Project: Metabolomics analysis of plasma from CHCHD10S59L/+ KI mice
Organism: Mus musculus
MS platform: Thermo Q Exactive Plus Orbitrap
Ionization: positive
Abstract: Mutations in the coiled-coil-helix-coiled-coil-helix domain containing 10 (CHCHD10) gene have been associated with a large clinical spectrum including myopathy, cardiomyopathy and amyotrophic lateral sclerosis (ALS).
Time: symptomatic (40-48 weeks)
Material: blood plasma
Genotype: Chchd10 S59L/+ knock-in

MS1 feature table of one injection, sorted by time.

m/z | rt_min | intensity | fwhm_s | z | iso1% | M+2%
200.052 | 9.69 | 4.0e5 | 3 | - | - | -
123.041 | 9.69 | 3.9e5 | 8 | - | - | -
653.427 | 9.70 | 6.6e5 | 3 | 1 | 38 | -
303.193 | 9.70 | 5.4e5 | 2 | 2 | 46 | -
128.020 | 9.70 | 1.8e6 | 8 | 1 | 13 | -
169.046 | 9.70 | 1.3e6 | 7 | 1 | 12 | 13
152.039 | 9.70 | 4.9e5 | 6 | - | - | -
105.111 | 9.71 | 5.4e5 | 6 | - | - | -
534.346 | 9.71 | 1.7e6 | 4 | 2 | 81 | -
141.066 | 9.71 | 1.1e6 | 3 | - | - | -
795.523 | 9.71 | 6.4e5 | 4 | 2 | 111 | -
98.985 | 9.71 | 4.1e5 | 3 | - | - | -
242.000 | 9.71 | 3.1e5 | 5 | - | - | -
110.009 | 9.71 | 1.9e6 | 8 | - | - | -
482.325 | 9.71 | 1.1e6 | 3 | 1 | 23 | -
217.108 | 9.71 | 2.6e5 | 9 | - | - | -
130.017 | 9.72 | 3.6e5 | 3 | - | - | -
192.062 | 9.73 | 1.7e6 | 6 | 1 | 12 | 16
141.066 | 9.73 | 7.8e5 | 3 | - | - | -
621.273 | 9.73 | 4.6e5 | 4 | - | - | -
112.007 | 9.73 | 3.7e5 | 4 | - | - | -
805.003 | 9.73 | 3.0e5 | 3 | - | - | -
111.010 | 9.73 | 3.0e5 | 7 | - | - | -
561.316 | 9.73 | 9.9e5 | 5 | - | - | -
504.346 | 9.73 | 7.4e5 | 3 | - | - | -
544.828 | 9.73 | 5.5e5 | 3 | - | - | -
658.306 | 9.73 | 3.1e5 | 3 | 1 | 46 | -
88.076 | 9.74 | 1.3e6 | 4 | - | - | -
83.061 | 9.74 | 1.1e6 | 1 | - | - | -
522.046 | 9.74 | 4.1e5 | 3 | 1 | 29 | -
164.067 | 9.74 | 2.8e5 | 5 | - | - | -
794.017 | 9.74 | 1.6e6 | 3 | 2 | 96 | -
522.675 | 9.74 | 4.6e5 | 3 | - | - | -
124.087 | 9.74 | 2.8e5 | 8 | - | - | -
122.097 | 9.75 | 1.7e6 | 15 | - | - | -
290.677 | 9.75 | 3.6e5 | 3 | 2 | 49 | -
562.311 | 9.75 | 3.5e5 | 4 | - | - | -
549.315 | 9.75 | 3.5e5 | 5 | 1 | 52 | -
265.016 | 9.75 | 3.4e5 | 5 | - | - | -
600.334 | 9.75 | 2.9e5 | 3 | - | - | -
490.818 | 9.76 | 3.8e5 | 8 | - | - | -
132.066 | 9.76 | 3.0e5 | 20 | - | - | -
345.701 | 9.76 | 4.5e5 | 2 | 2 | 54 | -
538.424 | 9.77 | 1.1e6 | 3 | 1 | 35 | 11
527.341 | 9.77 | 4.5e5 | 3 | 2 | 65 | -
690.396 | 9.77 | 3.2e5 | 3 | - | - | -
74.097 | 9.77 | 8.1e5 | 8 | - | - | -
72.082 | 9.77 | 4.7e5 | 8 | - | - | -
548.312 | 9.78 | 6.4e5 | 2 | - | - | -
532.336 | 9.79 | 1.3e6 | 2 | - | - | -
215.052 | 9.79 | 1.1e6 | 5 | 1 | 15 | -
169.059 | 9.79 | 8.8e5 | 3 | - | - | -
526.835 | 9.79 | 2.9e5 | 2 | - | - | -
315.116 | 9.80 | 1.0e6 | 3 | 1 | 22 | -
83.061 | 9.80 | 9.5e5 | 4 | - | - | -
185.033 | 9.80 | 3.9e5 | 2 | - | - | -
524.372 | 9.80 | 1.2e6 | 4 | - | - | -
688.381 | 9.80 | 8.0e5 | 3 | 1 | 53 | -
98.985 | 9.80 | 3.5e5 | 4 | - | - | -
615.351 | 9.80 | 3.4e5 | 2 | - | - | -
428.712 | 9.80 | 3.2e5 | 2 | 2 | 59 | -
598.317 | 9.80 | 3.0e5 | 2 | - | - | -
101.072 | 9.81 | 1.1e6 | 4 | - | - | -
344.693 | 9.81 | 6.7e5 | 3 | 2 | 38 | -
651.411 | 9.81 | 3.5e5 | 2 | - | - | -
790.994 | 9.81 | 1.7e6 | 2 | 2 | 102 | -
588.316 | 9.81 | 9.9e5 | 3 | 1 | 41 | 22
171.077 | 9.82 | 1.2e6 | 4 | - | - | -
102.055 | 9.82 | 4.5e5 | 6 | - | - | -
520.037 | 9.82 | 4.5e5 | 3 | 1 | 37 | -
521.659 | 9.82 | 2.6e5 | 2 | - | - | -
502.329 | 9.83 | 1.3e6 | 3 | 1 | 30 | -
86.061 | 9.83 | 5.5e5 | 20 | - | - | -
778.993 | 9.84 | 1.8e6 | 2 | 2 | 80 | -
468.309 | 9.84 | 9.2e5 | 3 | 1 | 23 | -
520.653 | 9.84 | 8.3e5 | 3 | - | - | -
619.257 | 9.84 | 7.4e5 | 3 | - | - | -
61.041 | 9.84 | 6.3e5 | 11 | - | - | -
148.074 | 9.84 | 3.8e5 | 5 | - | - | -
570.342 | 9.84 | 1.0e6 | 4 | 1 | 36 | -
546.797 | 9.84 | 4.5e5 | 3 | 2 | 80 | -
566.311 | 9.84 | 4.2e5 | 4 | - | - | -
766.993 | 9.85 | 1.2e6 | 2 | 2 | 86 | -
420.287 | 9.85 | 4.9e5 | 3 | - | - | -
535.300 | 9.85 | 1.3e6 | 2 | 1 | 37 | -
83.061 | 9.85 | 1.0e6 | 5 | - | - | -
534.796 | 9.85 | 5.6e5 | 3 | - | - | -
171.149 | 9.85 | 5.3e5 | 14 | - | - | -
520.019 | 9.85 | 4.9e5 | 3 | - | - | -
327.009 | 9.85 | 2.8e5 | 3 | - | - | -
143.082 | 9.86 | 1.5e6 | 4 | - | - | -
98.985 | 9.86 | 1.3e6 | 3 | - | - | -
782.965 | 9.86 | 4.9e5 | 1 | - | - | -
332.694 | 9.86 | 4.0e5 | 2 | - | - | -
497.783 | 9.86 | 3.0e5 | 4 | - | - | -
508.827 | 9.87 | 5.0e5 | 5 | - | - | -
58.066 | 9.87 | 2.8e5 | 4 | - | - | -
125.000 | 9.88 | 1.6e6 | 5 | - | - | -
496.625 | 9.88 | 1.2e6 | 3 | - | - | -
756.496 | 9.88 | 7.3e5 | 4 | - | - | -
282.280 | 9.88 | 4.1e5 | 6 | - | - | -
599.441 | 9.88 | 3.1e5 | 4 | - | - | -
754.993 | 9.88 | 2.1e6 | 4 | 2 | 94 | -
496.049 | 9.88 | 2.0e6 | 3 | 1 | 22 | -
74.061 | 9.88 | 5.4e5 | 5 | - | - | -
186.957 | 9.88 | 4.2e5 | 6 | - | - | -
58.065 | 9.88 | 4.0e5 | 4 | - | - | -
564.316 | 9.89 | 1.2e6 | 5 | - | - | -
565.319 | 9.89 | 7.5e5 | 3 | - | - | -
98.985 | 9.89 | 1.2e6 | 2 | - | - | -
508.324 | 9.89 | 9.6e5 | 3 | - | - | -
72.081 | 9.89 | 3.4e5 | 4 | - | - | -
166.063 | 9.89 | 2.9e5 | 6 | - | - | -
770.465 | 9.90 | 7.8e5 | 3 | 2 | 111 | -
496.641 | 9.90 | 7.8e5 | 4 | - | - | -
192.139 | 9.90 | 3.0e5 | 6 | - | - | -
755.995 | 9.90 | 1.3e6 | 4 | 1 | 34 | -
533.787 | 9.91 | 5.5e5 | 2 | - | - | -
585.229 | 9.91 | 5.3e5 | 5 | - | - | -
149.024 | 9.91 | 4.9e5 | 16 | - | - | -
538.352 | 9.91 | 3.1e5 | 3 | - | - | -
171.077 | 9.91 | 2.7e5 | 2 | - | - | -
144.066 | 9.91 | 1.6e6 | 37 | - | - | -
522.358 | 9.91 | 5.6e5 | 4 | - | - | -
223.989 | 9.92 | 8.7e5 | 6 | - | - | -
184.986 | 9.92 | 5.6e5 | 6 | - | - | -
139.988 | 9.92 | 4.3e5 | 18 | - | - | -
169.978 | 9.92 | 3.4e5 | 2 | - | - | -
406.271 | 9.92 | 3.0e5 | 3 | 1 | 38 | -
303.884 | 9.92 | 2.9e5 | 2 | - | - | -
102.092 | 9.92 | 5.4e5 | 2 | - | - | -
170.118 | 9.92 | 4.1e5 | 5 | - | - | -
574.318 | 9.92 | 3.3e5 | 2 | - | - | -
200.973 | 9.92 | 3.1e5 | 2 | - | - | -
568.326 | 9.93 | 1.8e6 | 3 | 1 | 31 | -
144.066 | 9.93 | 1.2e6 | 20 | - | - | -
74.097 | 9.93 | 8.0e5 | 2 | - | - | -
200.092 | 9.93 | 4.6e5 | 3 | - | - | -
279.171 | 9.93 | 1.2e6 | 3 | 1 | 15 | -
668.415 | 9.93 | 2.9e5 | 3 | 1 | 34 | -
497.160 | 9.94 | 9.4e5 | 4 | 1 | 29 | -
204.124 | 9.95 | 7.2e5 | 4 | - | - | -
86.061 | 9.95 | 5.4e5 | 3 | - | - | -
70.066 | 9.95 | 4.3e5 | 5 | - | - | -
159.113 | 9.96 | 4.1e5 | 4 | - | - | -
114.067 | 9.96 | 3.9e5 | 12 | - | - | -
83.061 | 9.97 | 1.4e6 | 19 | - | - | -
516.307 | 9.97 | 1.3e6 | 4 | 1 | 25 | -
532.281 | 9.97 | 7.0e5 | 4 | 1 | 33 | -
564.367 | 9.97 | 3.1e5 | 3 | - | - | -
504.307 | 9.97 | 2.7e5 | 3 | 1 | 47 | -
248.150 | 9.98 | 1.2e6 | 3 | 1 | 15 | -
175.108 | 9.98 | 3.0e5 | 4 | - | - | -
584.336 | 9.99 | 1.6e6 | 4 | 1 | 37 | 8
547.387 | 9.99 | 4.4e5 | 3 | 1 | 40 | -
527.851 | 9.99 | 3.8e5 | 13 | - | - | -
152.071 | 9.99 | 2.7e5 | 5 | - | - | -
141.066 | 10.00 | 3.9e5 | 5 | - | - | -
130.050 | 10.01 | 7.3e5 | 7 | - | - | -
316.224 | 10.01 | 6.8e5 | 4 | 1 | 17 | -
492.310 | 10.02 | 3.2e5 | 5 | 1 | 32 | -
61.041 | 10.04 | 5.0e5 | 5 | - | - | -
342.140 | 10.05 | 6.6e5 | 1 | - | - | -
540.367 | 10.05 | 1.6e6 | 3 | 1 | 33 | 6
708.447 | 10.05 | 4.2e5 | 3 | 1 | 41 | 9
130.159 | 10.05 | 3.3e5 | 14 | - | - | -
176.165 | 10.07 | 8.8e5 | 4 | 1 | 11 | -
72.082 | 10.07 | 7.7e5 | 13 | - | - | -
106.087 | 10.07 | 1.5e6 | 21 | - | - | -
74.097 | 10.07 | 1.0e6 | 16 | 1 | 7 | -
88.076 | 10.08 | 1.9e6 | 18 | - | - | -
127.051 | 10.08 | 8.6e5 | 3 | 1 | 5 | -
70.066 | 10.09 | 4.8e5 | 24 | - | - | -
103.039 | 10.09 | 6.0e5 | 1 | - | - | -
128.071 | 10.09 | 1.7e6 | 123 | - | - | -
582.320 | 10.10 | 8.0e5 | 3 | 1 | 30 | -
86.061 | 10.10 | 6.1e5 | 16 | - | - | -
240.090 | 10.10 | 3.4e5 | 3 | - | - | -
222.113 | 10.10 | 2.9e5 | 14 | - | - | -
175.108 | 10.10 | 8.4e5 | 5 | - | - | -
558.320 | 10.10 | 8.3e5 | 3 | 1 | 37 | -
120.102 | 10.10 | 4.1e5 | 138 | - | - | -
60.081 | 10.10 | 2.7e5 | 1 | - | - | -
560.336 | 10.11 | 1.7e6 | 4 | 1 | 35 | -
85.029 | 10.11 | 2.9e5 | 2 | - | - | -
102.092 | 10.11 | 2.0e6 | 5 | 1 | 10 | -
506.361 | 10.11 | 3.8e5 | 2 | 1 | 25 | -
578.347 | 10.11 | 3.4e5 | 3 | - | - | -
469.313 | 10.12 | 2.0e6 | 3 | 1 | 21 | -
103.039 | 10.12 | 8.6e5 | 4 | - | - | -
134.081 | 10.12 | 1.9e6 | 1 | - | - | -
323.218 | 10.12 | 3.3e5 | 3 | - | - | -
128.951 | 10.12 | 2.7e5 | 8 | - | - | -
163.110 | 10.13 | 1.7e6 | 4 | - | - | -
118.053 | 10.13 | 1.4e6 | 1 | - | - | -
164.119 | 10.13 | 8.2e5 | 4 | - | - | -
239.149 | 10.13 | 3.9e5 | 9 | - | - | -
136.112 | 10.13 | 3.8e5 | 464 | - | - | -
236.939 | 10.13 | 3.6e5 | 9 | - | - | -
186.957 | 10.14 | 3.5e5 | 9 | - | - | -
